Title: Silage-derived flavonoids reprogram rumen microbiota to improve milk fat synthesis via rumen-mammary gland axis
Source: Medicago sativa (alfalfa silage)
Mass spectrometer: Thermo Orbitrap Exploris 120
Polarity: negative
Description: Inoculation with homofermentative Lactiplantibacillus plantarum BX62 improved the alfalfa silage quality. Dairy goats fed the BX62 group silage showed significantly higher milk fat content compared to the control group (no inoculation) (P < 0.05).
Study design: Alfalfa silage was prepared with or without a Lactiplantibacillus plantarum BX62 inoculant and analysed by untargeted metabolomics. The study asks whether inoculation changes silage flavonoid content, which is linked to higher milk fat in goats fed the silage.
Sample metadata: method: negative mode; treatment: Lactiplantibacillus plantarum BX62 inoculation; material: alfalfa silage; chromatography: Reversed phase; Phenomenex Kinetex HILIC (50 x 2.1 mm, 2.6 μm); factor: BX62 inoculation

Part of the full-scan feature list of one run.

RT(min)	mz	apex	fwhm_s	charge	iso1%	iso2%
5.15	1026.5845	1.0e6	3	-	-	-
5.15	774.4313	9.9e5	2	1	49	-
5.15	365.2446	5.9e6	3	1	26	34
5.15	758.4355	2.9e6	2	1	45	-
5.15	389.2891	2.7e6	2	-	-	-
5.15	491.2557	1.7e6	2	2	61	-
5.16	81.6000	6.3e6	2	-	-	-
5.16	81.7115	2.9e6	2	-	-	-
5.16	858.3971	2.7e6	3	1	53	23
5.16	698.4112	2.2e6	3	1	56	-
5.16	114.1692	2.0e6	3	-	-	-
5.16	1010.5889	1.7e6	2	1	68	27
5.16	81.8219	1.5e6	3	-	-	-
5.16	557.0572	1.2e6	4	-	-	-
5.16	114.2807	9.8e5	4	-	-	-
5.17	412.2601	7.0e6	3	1	30	31
5.17	439.2796	3.0e6	3	1	20	-
5.17	620.4634	1.7e6	4	1	32	39
5.17	365.2810	1.5e6	3	-	-	-
5.17	507.3670	1.5e6	6	-	-	-
5.17	391.2599	3.4e6	5	1	20	27
5.17	671.3447	2.2e6	11	-	-	-
5.17	533.4558	1.5e6	2	-	-	-
5.17	570.8761	1.3e6	5	-	-	-
5.17	550.9312	1.2e6	8	-	-	-
5.17	370.2135	1.1e6	3	-	-	-
5.17	534.9186	1.1e6	12	-	-	-
5.18	334.2374	4.2e6	4	1	22	-
5.18	978.6531	3.0e6	2	1	77	-
5.18	90.6117	2.7e6	4	-	-	-
5.18	76.1651	2.5e6	2	-	-	-
5.18	584.8924	1.3e6	6	-	-	-
5.18	635.5231	1.3e6	1	-	-	-
5.18	536.9158	1.3e6	11	-	-	-
5.18	557.4562	1.0e6	3	-	-	-
5.19	529.2303	7.1e6	8	1	30	7
5.19	421.2246	2.5e6	5	1	23	-
5.19	702.4746	2.3e6	3	1	56	20
5.19	406.2576	2.2e6	3	1	22	-
5.19	490.2249	2.1e6	4	-	-	-
5.19	454.2986	2.0e6	5	-	-	-
5.19	767.5920	1.9e6	2	1	63	-
5.19	691.4315	1.6e6	6	1	50	-
5.19	538.9130	1.2e6	10	-	-	-
5.19	548.9343	1.1e6	5	-	-	-
5.19	572.8740	1.0e6	9	-	-	-
5.19	847.4854	9.9e5	3	-	-	-
5.19	499.2686	9.8e5	13	-	-	-
5.19	738.5073	9.6e5	3	-	-	-
5.19	793.5100	7.5e6	3	1	49	16
5.19	719.4840	6.7e6	3	1	45	-
5.19	695.4627	6.6e6	5	1	41	-
5.19	747.5136	6.5e6	3	1	43	14
5.19	285.0389	6.0e6	3	1	14	-
5.19	445.2213	5.9e6	10	-	-	-
5.19	446.3257	5.4e6	4	1	30	-
5.19	473.3100	4.9e6	3	1	29	-
5.19	781.6066	4.7e6	2	1	46	17
5.19	379.1563	4.3e6	3	1	37	-
5.19	301.0341	3.5e6	3	1	16	-
5.19	693.4470	3.3e6	5	1	44	-
5.19	721.4983	2.9e6	3	1	42	-
5.19	337.1639	2.3e6	4	1	23	-
5.19	371.3150	2.1e6	5	1	18	-
5.19	845.5425	2.1e6	4	1	50	-
5.19	841.5089	1.9e6	4	1	52	-
5.19	833.4958	1.9e6	5	-	-	-
5.19	686.5317	1.9e6	2	1	36	-
5.19	579.2819	1.6e6	5	-	-	-
5.19	490.2551	1.5e6	5	-	-	-
5.19	631.3493	1.4e6	11	-	-	-
5.19	355.3198	1.2e6	3	-	-	-
5.19	90.7232	1.1e6	4	-	-	-
5.19	215.0316	1.1e6	5	-	-	-
5.19	672.3483	1.0e6	9	-	-	-
5.19	285.1249	9.4e5	3	-	-	-
5.20	1076.7841	2.6e6	2	1	56	37
5.20	493.3878	2.3e6	3	1	38	-
5.20	267.0901	1.3e6	5	-	-	-
5.21	369.2991	4.8e6	3	1	25	-
5.21	813.4917	4.6e6	3	1	57	-
5.21	331.2028	2.5e6	5	1	29	32
5.21	301.1197	9.7e5	7	-	-	-
5.21	847.5556	9.6e5	4	-	-	-
5.21	453.2950	7.5e6	5	-	-	-
5.21	446.2248	1.8e6	10	-	-	-
5.21	569.2301	1.7e6	3	1	37	-
5.21	284.2213	1.6e6	4	-	-	-
5.21	1067.5140	1.5e6	2	1	81	-
5.21	396.2159	1.3e6	3	-	-	-
5.21	529.3648	9.6e5	4	-	-	-
5.22	378.2632	7.1e6	5	1	27	-
5.22	688.5615	1.9e6	5	-	-	-
5.22	533.2532	1.9e6	4	1	34	-
5.23	293.1876	1.9e6	5	-	-	-
5.23	619.2905	1.5e6	4	1	41	-
5.23	363.2652	1.3e6	3	-	-	-
5.23	313.2736	1.2e6	3	-	-	-
5.23	521.4554	3.1e6	2	1	33	-
5.23	358.2219	1.2e6	4	-	-	-
